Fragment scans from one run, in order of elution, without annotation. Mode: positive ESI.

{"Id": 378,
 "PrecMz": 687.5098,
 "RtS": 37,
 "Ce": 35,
 "ions": {"89.060": 100, "101.972": 42, "109.974": 38, "133.086": 71, "147.959": 43, "177.112": 46, "433.909": 44, "550.480": 46, "653.840": 40}}

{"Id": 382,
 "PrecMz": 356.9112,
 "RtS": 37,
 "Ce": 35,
 "ions": {"68.022": 23, "79.949": 21, "90.977": 100, "124.029": 20, "164.168": 25, "220.935": 55, "288.924": 41, "327.910": 24, "350.875": 22}}

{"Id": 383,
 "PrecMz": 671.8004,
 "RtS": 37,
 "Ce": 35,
 "ions": {"87.044": 47, "89.060": 100, "133.086": 96, "182.038": 36, "287.685": 38, "353.187": 41, "355.792": 36, "373.431": 37, "421.952": 43}}

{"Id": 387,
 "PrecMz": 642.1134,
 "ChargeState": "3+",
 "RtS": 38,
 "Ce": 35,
 "ions": {"170.040": 19, "173.457": 100, "173.466": 25, "177.113": 33, "241.217": 27, "516.854": 18, "625.453": 20, "649.214": 19, "655.441": 19}}

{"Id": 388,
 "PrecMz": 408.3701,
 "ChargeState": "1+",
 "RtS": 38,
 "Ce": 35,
 "ions": {"81.018": 48, "89.060": 80, "103.039": 61, "195.123": 100, "229.736": 50, "239.228": 48, "291.735": 49, "297.863": 47}}

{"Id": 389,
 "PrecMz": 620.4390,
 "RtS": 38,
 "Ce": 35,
 "ions": {"89.060": 23, "121.065": 16, "133.086": 41, "169.866": 13, "177.113": 13, "277.217": 22, "321.242": 15, "456.326": 14, "603.411": 40, "620.443": 100}}

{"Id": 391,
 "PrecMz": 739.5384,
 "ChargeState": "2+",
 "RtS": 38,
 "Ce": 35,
 "ions": {"133.086": 23, "147.349": 18, "147.359": 55, "147.369": 23, "147.379": 15, "173.458": 100, "299.243": 15, "416.069": 16, "820.824": 15, "1435.015": 24}}

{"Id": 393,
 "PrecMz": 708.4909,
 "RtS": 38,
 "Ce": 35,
 "ions": {"133.087": 22, "277.218": 16, "383.144": 15, "439.209": 37, "495.272": 68, "551.332": 31, "607.396": 27, "663.460": 58, "691.468": 23, "708.501": 100}}

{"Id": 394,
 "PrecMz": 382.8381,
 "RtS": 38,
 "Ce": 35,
 "ions": {"108.901": 13, "112.033": 13, "115.076": 30, "164.921": 100, "250.316": 14, "258.856": 13, "259.791": 12, "284.870": 23, "357.112": 15}}

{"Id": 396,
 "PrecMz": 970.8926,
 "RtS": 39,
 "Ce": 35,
 "ions": {"102.954": 41, "146.824": 68, "158.005": 62, "204.090": 66, "237.297": 68, "294.231": 86, "307.762": 89, "810.051": 100}}

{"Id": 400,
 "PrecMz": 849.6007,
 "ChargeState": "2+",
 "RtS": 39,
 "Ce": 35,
 "ions": {"142.177": 7, "161.896": 8, "173.455": 32, "173.464": 100, "207.308": 9, "312.906": 9, "350.559": 10, "362.582": 9, "1257.596": 12}}

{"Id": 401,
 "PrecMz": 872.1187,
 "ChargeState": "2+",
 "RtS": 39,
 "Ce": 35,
 "ions": {"152.763": 8, "172.767": 9, "173.458": 100, "173.467": 20, "182.775": 8, "255.440": 8, "269.234": 8, "1085.745": 11, "1233.899": 11, "1291.661": 9}}

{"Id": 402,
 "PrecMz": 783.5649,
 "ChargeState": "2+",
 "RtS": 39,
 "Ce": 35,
 "ions": {"173.460": 100, "187.468": 7, "208.676": 8, "332.900": 9, "377.778": 10, "897.818": 11, "1049.934": 12, "1164.723": 9, "1204.445": 10, "1522.074": 14}}

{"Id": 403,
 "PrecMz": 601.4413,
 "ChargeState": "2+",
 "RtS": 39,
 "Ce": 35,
 "ions": {"133.086": 69, "147.342": 20, "147.352": 29, "147.362": 49, "147.372": 20, "173.458": 100, "177.112": 46, "416.258": 28, "417.258": 19, "609.925": 18}}

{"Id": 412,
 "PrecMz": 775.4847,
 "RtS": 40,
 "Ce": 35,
 "ions": {"89.060": 73, "133.086": 81, "135.938": 63, "210.255": 76, "323.233": 85, "378.175": 94, "403.146": 83, "453.781": 83, "680.143": 96, "700.003": 100}}

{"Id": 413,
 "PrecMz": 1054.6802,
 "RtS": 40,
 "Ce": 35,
 "ions": {"153.993": 62, "192.217": 64, "204.005": 73, "209.874": 72, "254.078": 75, "296.182": 87, "667.634": 74, "738.301": 83, "880.939": 100, "898.278": 98}}

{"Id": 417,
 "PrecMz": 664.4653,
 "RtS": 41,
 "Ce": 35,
 "ions": {"89.060": 17, "133.086": 15, "277.217": 14, "315.737": 9, "440.496": 9, "496.271": 23, "552.333": 11, "608.394": 17, "647.437": 28, "664.468": 100}}

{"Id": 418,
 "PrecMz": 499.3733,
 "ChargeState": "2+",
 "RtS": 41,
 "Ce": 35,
 "ions": {"133.086": 21, "150.279": 11, "157.635": 10, "164.921": 17, "173.454": 19, "173.462": 100, "174.277": 12, "294.880": 21, "362.868": 18, "364.458": 11}}

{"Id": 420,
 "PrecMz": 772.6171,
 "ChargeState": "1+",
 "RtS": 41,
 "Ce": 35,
 "ions": {"89.060": 92, "133.086": 100, "157.869": 65, "163.070": 57, "202.821": 64, "221.084": 65, "258.927": 60, "290.174": 69, "589.163": 72, "595.946": 75}}

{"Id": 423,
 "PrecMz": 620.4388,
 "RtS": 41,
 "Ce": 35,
 "ions": {"87.044": 24, "89.060": 34, "147.081": 19, "165.091": 20, "177.112": 21, "277.217": 43, "321.242": 20, "331.193": 19, "603.411": 55, "620.442": 100}}

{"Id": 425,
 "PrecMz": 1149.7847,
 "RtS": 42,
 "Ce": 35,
 "ions": {"126.081": 69, "137.135": 67, "143.191": 71, "174.928": 91, "198.237": 93, "216.177": 80, "331.315": 93, "580.164": 95, "701.763": 90, "870.153": 100}}

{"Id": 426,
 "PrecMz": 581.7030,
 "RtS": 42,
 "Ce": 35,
 "ions": {"89.060": 100, "103.040": 45, "167.811": 49, "245.737": 50, "381.130": 46, "393.657": 60, "431.725": 53, "503.843": 52, "511.228": 47}}

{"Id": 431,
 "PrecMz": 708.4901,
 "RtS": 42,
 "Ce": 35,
 "ions": {"89.060": 26, "133.087": 19, "277.219": 24, "383.145": 26, "439.207": 44, "495.272": 100, "551.333": 44, "607.395": 28, "663.461": 79, "691.472": 16}}

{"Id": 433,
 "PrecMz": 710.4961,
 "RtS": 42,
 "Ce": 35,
 "ions": {"87.045": 50, "89.060": 100, "133.087": 71, "177.113": 35, "226.760": 32, "232.964": 31, "355.954": 36, "375.048": 33, "385.330": 34, "408.259": 36}}

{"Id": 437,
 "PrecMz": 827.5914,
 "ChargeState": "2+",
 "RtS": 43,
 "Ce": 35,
 "ions": {"173.463": 100, "198.758": 16, "336.601": 19, "344.553": 17, "411.211": 16, "450.587": 16, "470.960": 18, "575.064": 19, "1095.465": 18, "1120.205": 16}}

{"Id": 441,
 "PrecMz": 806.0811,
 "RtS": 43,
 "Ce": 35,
 "ions": {"89.060": 100, "126.082": 43, "133.086": 91, "138.184": 56, "148.837": 70, "202.922": 60, "517.306": 88, "554.093": 78, "554.501": 78}}

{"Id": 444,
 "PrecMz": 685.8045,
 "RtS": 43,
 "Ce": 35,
 "ions": {"87.044": 41, "89.060": 100, "98.132": 38, "133.086": 59, "212.001": 39, "232.109": 35, "242.028": 38, "325.017": 39, "414.178": 42, "648.204": 41}}

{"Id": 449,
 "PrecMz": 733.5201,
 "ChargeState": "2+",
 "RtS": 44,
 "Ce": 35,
 "ions": {"133.086": 12, "155.964": 11, "173.461": 100, "177.113": 18, "225.485": 13, "249.134": 15, "368.314": 18}}

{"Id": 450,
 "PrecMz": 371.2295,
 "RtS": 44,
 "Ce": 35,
 "ions": {"89.060": 85, "101.060": 81, "111.044": 78, "121.065": 65, "129.055": 100, "149.892": 50, "153.809": 58, "165.960": 58, "330.667": 63, "338.963": 55}}

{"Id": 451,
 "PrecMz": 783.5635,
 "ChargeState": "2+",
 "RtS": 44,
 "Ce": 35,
 "ions": {"133.086": 32, "147.346": 33, "147.357": 85, "147.366": 41, "147.376": 31, "173.456": 68, "173.465": 100, "269.568": 32, "760.007": 30, "843.742": 35}}

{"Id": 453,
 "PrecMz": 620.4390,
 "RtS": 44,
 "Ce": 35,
 "ions": {"89.060": 15, "121.064": 13, "133.086": 21, "177.113": 11, "225.772": 11, "233.190": 12, "277.217": 25, "491.286": 12, "603.411": 31, "620.443": 100}}

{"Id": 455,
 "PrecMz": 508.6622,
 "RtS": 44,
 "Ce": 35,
 "ions": {"89.060": 100, "106.067": 39, "131.876": 38, "133.086": 54, "201.233": 37, "471.964": 38}}

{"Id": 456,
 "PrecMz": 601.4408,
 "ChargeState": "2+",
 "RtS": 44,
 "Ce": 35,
 "ions": {"133.086": 27, "173.462": 100, "177.113": 19, "546.401": 11, "585.445": 10, "612.605": 10, "638.321": 11, "892.831": 10, "1130.951": 11, "1134.753": 11}}

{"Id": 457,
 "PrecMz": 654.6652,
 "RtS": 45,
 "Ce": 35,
 "ions": {"97.044": 78, "239.836": 100, "293.970": 85, "385.009": 88}}

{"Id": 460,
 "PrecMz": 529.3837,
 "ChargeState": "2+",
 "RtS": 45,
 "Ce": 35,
 "ions": {"133.086": 30, "173.455": 68, "173.465": 100, "410.081": 20, "483.572": 19, "512.417": 26, "579.941": 21, "648.729": 20, "845.646": 19, "887.792": 20}}

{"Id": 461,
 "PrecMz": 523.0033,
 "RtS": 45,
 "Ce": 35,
 "ions": {"88.924": 66, "89.060": 100, "104.914": 60, "133.086": 76, "168.077": 60, "278.211": 66, "378.426": 61, "382.246": 64, "385.225": 62, "467.965": 71}}

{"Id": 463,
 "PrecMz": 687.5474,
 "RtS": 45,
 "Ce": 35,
 "ions": {"89.060": 87, "117.091": 53, "133.086": 100, "345.813": 42, "394.076": 32, "409.318": 39, "481.094": 34, "687.550": 79}}

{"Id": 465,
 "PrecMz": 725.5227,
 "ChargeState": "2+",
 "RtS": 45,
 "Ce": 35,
 "ions": {"133.086": 15, "173.454": 20, "173.463": 100, "363.315": 13, "364.394": 11, "478.386": 12, "526.508": 11, "727.027": 16, "772.565": 11, "850.208": 11}}

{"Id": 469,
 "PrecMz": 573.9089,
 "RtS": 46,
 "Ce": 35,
 "ions": {"89.060": 98, "95.903": 65, "107.049": 60, "116.014": 67, "133.086": 100, "217.137": 74, "225.809": 71, "329.009": 61, "497.768": 65, "559.008": 73}}

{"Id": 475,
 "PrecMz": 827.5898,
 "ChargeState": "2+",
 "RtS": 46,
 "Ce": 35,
 "ions": {"147.341": 48, "147.350": 51, "147.360": 78, "147.370": 32, "173.456": 100, "173.465": 70, "485.715": 33, "569.632": 30, "827.590": 34, "1074.711": 30}}

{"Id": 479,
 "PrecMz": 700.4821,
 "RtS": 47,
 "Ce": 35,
 "ions": {"89.060": 100, "107.126": 29, "133.087": 89, "177.114": 59, "271.273": 28, "515.856": 27}}

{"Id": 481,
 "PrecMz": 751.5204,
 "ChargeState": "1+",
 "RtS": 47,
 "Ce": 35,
 "ions": {"92.043": 5, "125.002": 5, "133.129": 5, "145.094": 6, "151.913": 5, "155.842": 6, "423.038": 8, "721.720": 7, "732.041": 7, "751.519": 100}}

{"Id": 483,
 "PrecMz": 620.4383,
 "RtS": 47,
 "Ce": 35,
 "ions": {"89.060": 30, "121.065": 16, "133.086": 33, "205.063": 12, "233.191": 16, "270.086": 13, "277.217": 20, "329.211": 11, "603.410": 32, "620.444": 100}}

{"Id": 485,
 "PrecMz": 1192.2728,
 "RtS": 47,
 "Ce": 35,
 "ions": {"130.860": 62, "189.004": 62, "195.182": 70, "204.238": 69, "289.142": 73, "378.118": 86, "477.943": 78, "597.865": 97, "701.095": 100, "782.104": 84}}

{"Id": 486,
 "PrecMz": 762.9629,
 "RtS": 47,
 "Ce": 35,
 "ions": {"89.060": 84, "133.086": 73, "166.120": 63, "185.814": 69, "240.248": 67, "277.031": 72, "334.261": 77, "370.205": 86, "512.543": 76, "607.956": 100}}

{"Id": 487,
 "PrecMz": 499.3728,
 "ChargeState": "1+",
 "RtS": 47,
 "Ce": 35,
 "ions": {"69.888": 41, "72.989": 41, "89.060": 99, "133.086": 75, "164.921": 100, "194.772": 40, "294.879": 72, "367.004": 52, "378.239": 50, "401.228": 47}}

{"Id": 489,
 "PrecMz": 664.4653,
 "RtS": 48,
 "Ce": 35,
 "ions": {"89.060": 15, "133.086": 23, "233.191": 13, "277.218": 18, "384.147": 14, "440.206": 12, "496.272": 15, "552.334": 11, "608.396": 14, "664.468": 100}}

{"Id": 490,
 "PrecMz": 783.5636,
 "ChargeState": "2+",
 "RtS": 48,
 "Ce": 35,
 "ions": {"133.087": 13, "173.456": 100, "173.466": 75, "290.786": 16, "376.695": 17, "563.225": 15, "626.419": 18, "800.689": 17, "1104.985": 15, "1328.785": 14}}

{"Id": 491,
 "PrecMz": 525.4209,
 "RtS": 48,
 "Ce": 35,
 "ions": {"71.086": 38, "73.028": 33, "89.060": 100, "133.086": 66, "164.921": 59, "177.112": 54, "247.903": 32, "258.779": 32, "306.852": 43, "516.797": 34}}

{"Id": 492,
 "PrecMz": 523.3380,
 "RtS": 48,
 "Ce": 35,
 "ions": {"81.893": 45, "89.060": 100, "126.137": 39, "133.086": 79, "259.876": 49}}

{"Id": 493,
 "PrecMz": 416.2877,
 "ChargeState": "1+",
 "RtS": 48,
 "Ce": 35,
 "ions": {"89.060": 84, "104.927": 64, "248.114": 72, "371.230": 100}}

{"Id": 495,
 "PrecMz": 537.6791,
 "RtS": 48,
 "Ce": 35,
 "ions": {"73.925": 54, "89.060": 100, "89.063": 44, "133.086": 63, "144.849": 48, "154.838": 45, "309.224": 49, "502.795": 62}}

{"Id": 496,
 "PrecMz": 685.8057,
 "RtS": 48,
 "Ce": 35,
 "ions": {"81.097": 31, "86.075": 27, "87.044": 36, "89.060": 100, "128.085": 33, "133.086": 68, "364.723": 31, "375.056": 30, "406.945": 34}}

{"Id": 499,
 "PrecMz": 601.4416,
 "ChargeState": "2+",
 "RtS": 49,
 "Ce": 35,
 "ions": {"133.086": 50, "147.337": 16, "147.348": 20, "147.358": 47, "147.367": 17, "147.378": 16, "173.453": 25, "173.462": 100, "177.112": 21, "417.262": 21}}

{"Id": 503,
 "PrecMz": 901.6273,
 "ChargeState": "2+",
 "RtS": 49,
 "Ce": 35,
 "ions": {"173.457": 100, "173.466": 44, "208.359": 9, "336.745": 10, "367.620": 10, "369.331": 9, "603.540": 10, "697.401": 10, "997.377": 11, "1271.713": 10}}

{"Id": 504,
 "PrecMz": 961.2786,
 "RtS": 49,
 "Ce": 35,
 "ions": {"157.808": 68, "177.192": 72, "229.200": 78, "306.096": 83, "312.318": 86, "411.708": 100, "487.058": 86, "499.291": 89, "724.767": 99, "725.546": 85}}

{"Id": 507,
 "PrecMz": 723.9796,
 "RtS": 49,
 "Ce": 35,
 "ions": {"274.009": 100, "472.520": 99}}

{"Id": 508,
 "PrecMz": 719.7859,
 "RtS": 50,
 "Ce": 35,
 "ions": {"89.060": 100, "107.136": 39, "133.087": 57, "135.826": 45, "161.142": 39, "177.115": 61, "225.062": 40, "273.787": 54, "283.955": 53, "349.715": 43}}

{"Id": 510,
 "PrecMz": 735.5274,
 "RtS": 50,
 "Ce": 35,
 "ions": {"89.060": 100, "177.112": 66, "264.990": 67, "272.116": 66, "317.265": 72, "331.366": 80, "352.288": 63, "354.181": 72, "417.060": 74, "454.837": 73}}

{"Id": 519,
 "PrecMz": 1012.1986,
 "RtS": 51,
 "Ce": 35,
 "ions": {"116.154": 55, "119.055": 50, "136.053": 70, "243.785": 69, "311.677": 94, "517.474": 100}}

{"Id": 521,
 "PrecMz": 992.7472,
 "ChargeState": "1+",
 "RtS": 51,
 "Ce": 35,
 "ions": {"109.099": 73, "109.957": 60, "110.147": 73, "119.923": 72, "133.984": 73, "193.782": 77, "277.788": 100, "309.984": 96}}

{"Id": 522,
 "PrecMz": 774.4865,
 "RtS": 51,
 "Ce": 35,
 "ions": {"89.060": 87, "130.999": 42, "133.086": 100, "148.128": 55, "149.883": 48, "166.076": 45, "173.126": 50, "174.034": 51, "203.076": 50, "379.967": 69}}

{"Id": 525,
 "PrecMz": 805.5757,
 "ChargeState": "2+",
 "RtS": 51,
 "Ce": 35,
 "ions": {"173.455": 64, "173.464": 100, "303.034": 11, "315.969": 11, "342.317": 11, "426.986": 12, "576.966": 11, "848.292": 13, "927.110": 11, "1155.244": 12}}

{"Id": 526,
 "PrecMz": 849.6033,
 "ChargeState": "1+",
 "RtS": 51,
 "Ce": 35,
 "ions": {"133.086": 100, "348.060": 80, "358.393": 76, "422.239": 78, "428.717": 91, "462.179": 86, "526.145": 93, "535.959": 97, "693.369": 89, "713.620": 84}}

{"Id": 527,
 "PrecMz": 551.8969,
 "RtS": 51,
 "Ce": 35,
 "ions": {"89.060": 91, "119.021": 61, "126.018": 62, "133.086": 100, "384.426": 58, "417.038": 58, "456.681": 59, "465.486": 62, "516.520": 71, "548.094": 58}}

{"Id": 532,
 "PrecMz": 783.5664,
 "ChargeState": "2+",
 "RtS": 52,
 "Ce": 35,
 "ions": {"173.456": 100, "173.466": 47, "286.676": 13, "290.690": 14, "344.924": 13, "393.718": 13, "676.380": 15, "999.587": 15, "1477.061": 16, "1522.078": 15}}

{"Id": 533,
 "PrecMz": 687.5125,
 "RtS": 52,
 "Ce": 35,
 "ions": {"87.044": 50, "89.060": 100, "133.086": 55, "260.723": 38, "345.736": 41, "367.216": 41, "498.913": 40, "503.589": 37, "617.903": 32, "631.882": 40}}

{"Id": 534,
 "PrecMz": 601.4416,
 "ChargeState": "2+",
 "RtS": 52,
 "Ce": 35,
 "ions": {"133.086": 53, "134.089": 22, "173.455": 93, "173.465": 100, "177.112": 29, "276.501": 19, "365.277": 19, "585.451": 37, "641.324": 18, "1117.000": 20}}

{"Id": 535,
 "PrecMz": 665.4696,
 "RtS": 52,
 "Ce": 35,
 "ions": {"87.044": 32, "89.060": 100, "133.086": 79, "180.780": 33, "211.242": 33, "285.941": 36, "313.721": 31, "316.802": 32, "504.317": 30, "585.344": 32}}

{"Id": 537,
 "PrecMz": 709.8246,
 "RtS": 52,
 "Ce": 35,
 "ions": {"89.060": 100, "133.087": 61, "164.922": 31, "177.113": 36, "346.082": 31, "440.211": 33, "452.891": 34, "496.274": 81, "527.732": 34, "664.462": 64}}

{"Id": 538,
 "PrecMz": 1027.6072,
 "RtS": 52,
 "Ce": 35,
 "ions": {"235.276": 83, "308.961": 77, "391.125": 100, "480.340": 87, "480.869": 80, "485.809": 82, "673.459": 75, "795.316": 88, "811.706": 82, "913.222": 78}}

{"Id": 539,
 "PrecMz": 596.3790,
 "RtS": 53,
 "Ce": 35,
 "ions": {"89.060": 100, "104.866": 29, "119.025": 35, "133.086": 38, "153.059": 28, "167.997": 28, "380.300": 34, "383.416": 31, "397.901": 32, "550.326": 35}}

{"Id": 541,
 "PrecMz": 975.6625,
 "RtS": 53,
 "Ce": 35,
 "ions": {"115.100": 61, "150.903": 64, "160.207": 70, "167.020": 62, "182.928": 82, "275.959": 100, "373.136": 84, "502.401": 86, "662.475": 98, "749.192": 99}}

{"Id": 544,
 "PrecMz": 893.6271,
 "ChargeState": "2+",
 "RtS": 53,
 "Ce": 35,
 "ions": {"173.458": 100, "173.468": 17, "359.672": 8, "375.904": 8, "613.686": 8, "852.875": 8, "1272.466": 8, "1298.131": 10, "1536.951": 8, "1741.183": 9}}

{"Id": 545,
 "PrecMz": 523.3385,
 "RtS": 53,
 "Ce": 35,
 "ions": {"89.060": 57, "97.881": 52, "128.955": 50, "133.086": 100, "147.908": 58, "151.915": 44, "199.838": 46, "216.942": 44, "352.907": 57, "445.828": 56}}

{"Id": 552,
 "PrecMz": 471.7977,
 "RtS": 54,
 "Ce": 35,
 "ions": {"79.974": 61, "89.060": 76, "323.062": 72, "394.778": 71, "462.456": 100, "468.540": 86}}

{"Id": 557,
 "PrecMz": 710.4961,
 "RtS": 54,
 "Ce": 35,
 "ions": {"89.060": 91, "124.070": 58, "133.087": 100, "155.110": 60, "210.899": 65, "241.814": 65, "339.956": 64, "356.803": 70, "514.903": 66, "563.468": 65}}

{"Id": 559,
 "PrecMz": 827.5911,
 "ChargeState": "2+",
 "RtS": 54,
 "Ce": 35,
 "ions": {"147.344": 22, "147.353": 42, "147.363": 39, "173.462": 100, "184.074": 21, "401.324": 21, "581.182": 18, "719.697": 17, "1222.766": 20, "1476.996": 20}}

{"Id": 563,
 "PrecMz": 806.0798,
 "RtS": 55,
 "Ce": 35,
 "ions": {"87.044": 31, "89.060": 100, "105.890": 34, "133.086": 81, "172.073": 56, "439.440": 53, "562.771": 54, "628.806": 58}}

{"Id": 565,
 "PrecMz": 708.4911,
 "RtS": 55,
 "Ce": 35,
 "ions": {"89.060": 20, "133.087": 24, "327.081": 22, "383.144": 22, "439.209": 50, "495.271": 100, "551.334": 56, "607.398": 56, "663.461": 71, "708.501": 70}}

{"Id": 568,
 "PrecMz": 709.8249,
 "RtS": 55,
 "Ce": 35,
 "ions": {"327.082": 35, "328.085": 29, "383.146": 59, "384.149": 62, "439.209": 51, "440.212": 75, "495.272": 22, "496.275": 45, "608.401": 50, "664.464": 100}}

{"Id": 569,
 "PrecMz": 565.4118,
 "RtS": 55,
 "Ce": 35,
 "ions": {"76.100": 98, "89.060": 96, "113.144": 84, "133.086": 100, "166.967": 74, "168.009": 75, "255.994": 90, "284.014": 92, "312.185": 79, "380.315": 85}}

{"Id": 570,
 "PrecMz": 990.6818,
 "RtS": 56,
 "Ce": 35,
 "ions": {"119.079": 64, "119.864": 70, "128.862": 71, "242.144": 81, "337.820": 93, "369.292": 96, "386.003": 93, "484.065": 98, "486.675": 82, "774.442": 100}}

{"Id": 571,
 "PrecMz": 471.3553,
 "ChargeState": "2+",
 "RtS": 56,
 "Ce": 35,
 "ions": {"133.086": 31, "147.355": 35, "147.365": 35, "147.375": 20, "173.460": 100, "178.238": 15, "338.804": 21, "410.791": 18, "428.799": 25, "932.549": 17}}

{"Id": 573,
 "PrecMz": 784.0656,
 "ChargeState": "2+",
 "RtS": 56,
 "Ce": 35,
 "ions": {"143.279": 14, "150.123": 14, "173.456": 100, "173.465": 79, "194.556": 14, "195.828": 16, "216.488": 17, "493.321": 18, "521.065": 18, "936.451": 18}}

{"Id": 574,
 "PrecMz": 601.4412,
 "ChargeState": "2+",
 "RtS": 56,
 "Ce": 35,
 "ions": {"133.086": 33, "173.460": 100, "177.113": 15, "196.865": 8, "300.377": 9, "313.311": 10, "730.971": 10, "775.569": 9, "903.000": 9, "903.948": 9}}

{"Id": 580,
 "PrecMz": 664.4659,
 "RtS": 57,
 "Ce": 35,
 "ions": {"89.060": 26, "133.086": 23, "177.113": 11, "277.217": 18, "439.206": 13, "496.272": 17, "552.335": 16, "608.396": 14, "647.439": 17, "664.468": 100}}

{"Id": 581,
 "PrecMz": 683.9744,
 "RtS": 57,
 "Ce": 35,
 "ions": {"89.060": 100, "105.937": 37, "133.086": 54, "171.150": 36, "173.848": 35, "299.288": 39, "299.883": 46}}

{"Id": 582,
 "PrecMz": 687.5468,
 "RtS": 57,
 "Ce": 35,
 "ions": {"89.060": 100, "103.039": 32, "133.086": 51, "177.112": 32, "277.122": 37, "287.699": 34, "297.798": 35, "425.231": 35, "476.912": 33, "687.551": 49}}

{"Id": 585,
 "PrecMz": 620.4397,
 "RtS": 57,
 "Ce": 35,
 "ions": {"89.060": 32, "133.086": 31, "233.190": 11, "254.054": 10, "277.217": 23, "443.187": 10, "491.284": 14, "524.447": 10, "603.409": 27, "620.443": 100}}

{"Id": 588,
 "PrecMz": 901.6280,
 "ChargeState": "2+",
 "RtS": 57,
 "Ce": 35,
 "ions": {"173.462": 100, "270.713": 18, "479.467": 17, "495.072": 18, "500.118": 16, "603.537": 32, "643.897": 17, "742.639": 17, "844.397": 16, "1760.784": 21}}

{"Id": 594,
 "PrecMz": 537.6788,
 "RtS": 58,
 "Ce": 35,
 "ions": {"89.060": 100, "108.922": 50, "265.907": 45, "268.318": 51}}

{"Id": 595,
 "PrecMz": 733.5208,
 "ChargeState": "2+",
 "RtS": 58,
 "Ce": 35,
 "ions": {"133.086": 35, "147.342": 27, "147.351": 33, "147.362": 58, "147.371": 23, "173.454": 33, "173.464": 100, "177.113": 25, "1288.309": 26, "1376.103": 25}}

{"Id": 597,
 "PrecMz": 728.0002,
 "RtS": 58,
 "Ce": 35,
 "ions": {"89.060": 83, "133.087": 100, "153.906": 82, "287.264": 75, "580.681": 78}}

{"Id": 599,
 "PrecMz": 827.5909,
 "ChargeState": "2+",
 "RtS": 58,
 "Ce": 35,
 "ions": {"169.601": 6, "173.461": 100, "181.429": 6, "225.555": 7, "291.710": 7, "439.177": 7, "917.118": 7, "1102.388": 8, "1316.975": 7, "1609.106": 9}}

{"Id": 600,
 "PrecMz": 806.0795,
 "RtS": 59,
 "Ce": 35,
 "ions": {"89.060": 100, "96.092": 31, "131.137": 44, "133.086": 98, "198.196": 59, "240.831": 52, "295.118": 67, "543.316": 61}}

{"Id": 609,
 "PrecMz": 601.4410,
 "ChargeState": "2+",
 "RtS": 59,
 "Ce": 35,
 "ions": {"133.086": 57, "173.459": 100, "177.112": 18, "241.328": 14, "367.172": 13, "417.261": 20, "455.005": 13, "910.502": 14, "987.249": 14, "1108.401": 15}}

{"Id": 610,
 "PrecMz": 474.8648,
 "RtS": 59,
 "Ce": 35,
 "ions": {"67.293": 11, "71.819": 11, "92.523": 12, "96.309": 11, "126.756": 9, "173.462": 100, "261.757": 12, "287.143": 13}}

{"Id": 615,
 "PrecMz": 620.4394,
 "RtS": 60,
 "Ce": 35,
 "ions": {"89.060": 42, "133.086": 29, "140.131": 12, "159.866": 12, "177.113": 16, "277.217": 29, "340.178": 11, "506.270": 13, "603.412": 36, "620.443": 100}}

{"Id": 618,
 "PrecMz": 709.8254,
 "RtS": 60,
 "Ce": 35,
 "ions": {"89.060": 100, "133.087": 57, "383.145": 28, "440.210": 34, "495.272": 34, "496.273": 58, "552.335": 42, "608.400": 80, "664.465": 65, "682.265": 28}}

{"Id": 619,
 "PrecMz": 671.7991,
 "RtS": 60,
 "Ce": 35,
 "ions": {"89.060": 100, "133.086": 39, "147.906": 31, "197.077": 28, "422.114": 36}}

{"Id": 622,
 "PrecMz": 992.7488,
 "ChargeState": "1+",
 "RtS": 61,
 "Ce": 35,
 "ions": {"100.015": 46, "108.078": 42, "109.997": 49, "127.011": 52, "179.893": 67, "215.260": 66, "355.745": 70, "532.344": 82, "839.304": 100}}

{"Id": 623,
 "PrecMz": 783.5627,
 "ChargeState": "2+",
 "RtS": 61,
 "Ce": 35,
 "ions": {"150.300": 10, "161.441": 10, "165.661": 11, "170.634": 12, "173.458": 100, "197.271": 10, "479.835": 14, "542.379": 13, "664.301": 15, "1473.844": 13}}

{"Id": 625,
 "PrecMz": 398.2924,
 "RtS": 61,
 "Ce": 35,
 "ions": {"68.972": 89, "83.996": 100, "102.888": 99, "363.190": 93}}

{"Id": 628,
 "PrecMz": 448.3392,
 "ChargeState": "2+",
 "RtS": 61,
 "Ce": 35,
 "ions": {"133.086": 59, "164.921": 27, "173.453": 20, "173.462": 100, "177.113": 16, "185.150": 12, "230.658": 12, "387.070": 14, "434.744": 21, "572.658": 15}}

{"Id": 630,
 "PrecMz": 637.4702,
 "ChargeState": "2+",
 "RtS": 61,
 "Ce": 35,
 "ions": {"133.086": 19, "173.463": 100, "177.113": 17, "238.944": 13, "303.079": 13, "393.501": 12, "545.547": 13, "581.719": 14, "609.255": 12, "917.569": 18}}

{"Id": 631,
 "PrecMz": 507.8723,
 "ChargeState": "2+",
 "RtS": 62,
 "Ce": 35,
 "ions": {"133.086": 23, "147.351": 35, "147.360": 73, "147.370": 29, "147.379": 28, "173.456": 100, "173.465": 49, "282.687": 30, "781.437": 23, "867.104": 25}}

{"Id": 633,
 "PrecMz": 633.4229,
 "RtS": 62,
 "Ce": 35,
 "ions": {"90.010": 37, "185.141": 35, "201.050": 30, "211.989": 31, "247.838": 33, "355.988": 33, "497.606": 32, "611.018": 33, "633.420": 100}}

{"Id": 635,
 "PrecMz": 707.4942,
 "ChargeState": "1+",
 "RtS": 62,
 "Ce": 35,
 "ions": {"89.060": 18, "227.202": 19, "277.218": 20, "327.079": 16, "383.145": 33, "439.208": 54, "495.272": 100, "551.335": 65, "607.398": 51, "663.461": 88}}

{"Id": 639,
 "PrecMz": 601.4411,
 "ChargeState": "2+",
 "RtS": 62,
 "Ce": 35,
 "ions": {"133.086": 98, "134.089": 26, "173.456": 100, "173.466": 38, "177.112": 28, "184.367": 24, "417.260": 34, "900.528": 26, "914.686": 31, "1074.439": 24}}

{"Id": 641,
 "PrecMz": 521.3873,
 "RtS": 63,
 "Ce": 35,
 "ions": {"89.060": 100, "99.918": 38, "114.053": 40, "133.086": 79, "230.175": 44, "234.806": 53, "257.283": 51, "473.958": 46}}

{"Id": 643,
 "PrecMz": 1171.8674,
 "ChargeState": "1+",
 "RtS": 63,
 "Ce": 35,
 "ions": {"191.186": 76, "210.884": 87, "344.425": 78, "365.195": 76, "392.303": 97, "403.867": 74, "412.114": 84, "619.981": 84, "741.965": 86, "895.785": 100}}

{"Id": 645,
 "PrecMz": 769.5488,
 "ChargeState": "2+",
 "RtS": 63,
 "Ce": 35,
 "ions": {"133.086": 100, "173.456": 76, "173.466": 55, "177.112": 49, "221.139": 30, "341.343": 12, "353.218": 15, "385.370": 20, "761.534": 16, "769.549": 25}}

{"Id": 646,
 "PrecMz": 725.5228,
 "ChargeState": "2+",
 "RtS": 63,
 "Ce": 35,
 "ions": {"133.086": 42, "173.460": 100, "177.113": 17, "283.175": 9, "310.195": 9, "325.654": 9, "355.206": 8, "727.028": 14, "976.647": 8, "1095.111": 8}}

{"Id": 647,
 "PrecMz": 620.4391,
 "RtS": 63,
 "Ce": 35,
 "ions": {"87.044": 18, "89.060": 38, "133.086": 35, "233.190": 29, "277.216": 20, "449.388": 13, "487.080": 16, "491.288": 23, "603.411": 35, "620.442": 100}}

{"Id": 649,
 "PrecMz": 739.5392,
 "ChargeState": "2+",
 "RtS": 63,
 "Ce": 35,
 "ions": {"133.086": 22, "147.336": 14, "147.346": 19, "147.356": 36, "147.366": 22, "147.376": 16, "173.461": 100, "916.252": 17, "1359.798": 21, "1434.005": 32}}

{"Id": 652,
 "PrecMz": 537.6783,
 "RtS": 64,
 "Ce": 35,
 "ions": {"75.050": 40, "89.060": 100, "92.921": 33, "124.959": 31, "162.157": 32, "254.907": 36, "339.120": 33, "377.717": 35}}

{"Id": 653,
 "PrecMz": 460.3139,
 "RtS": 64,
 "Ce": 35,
 "ions": {"75.141": 7, "76.209": 7, "82.354": 7, "84.425": 8, "87.292": 7, "87.440": 7, "107.161": 7, "130.211": 7, "173.462": 100, "419.666": 8}}

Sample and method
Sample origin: Homo sapiens
Mass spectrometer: Obitrap ID-X Tribrid
Time: 219 days post-mortem
Clinical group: deceased body donor
Material: tibial bone
Method: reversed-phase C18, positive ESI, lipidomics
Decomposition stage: Skeletonised
Title: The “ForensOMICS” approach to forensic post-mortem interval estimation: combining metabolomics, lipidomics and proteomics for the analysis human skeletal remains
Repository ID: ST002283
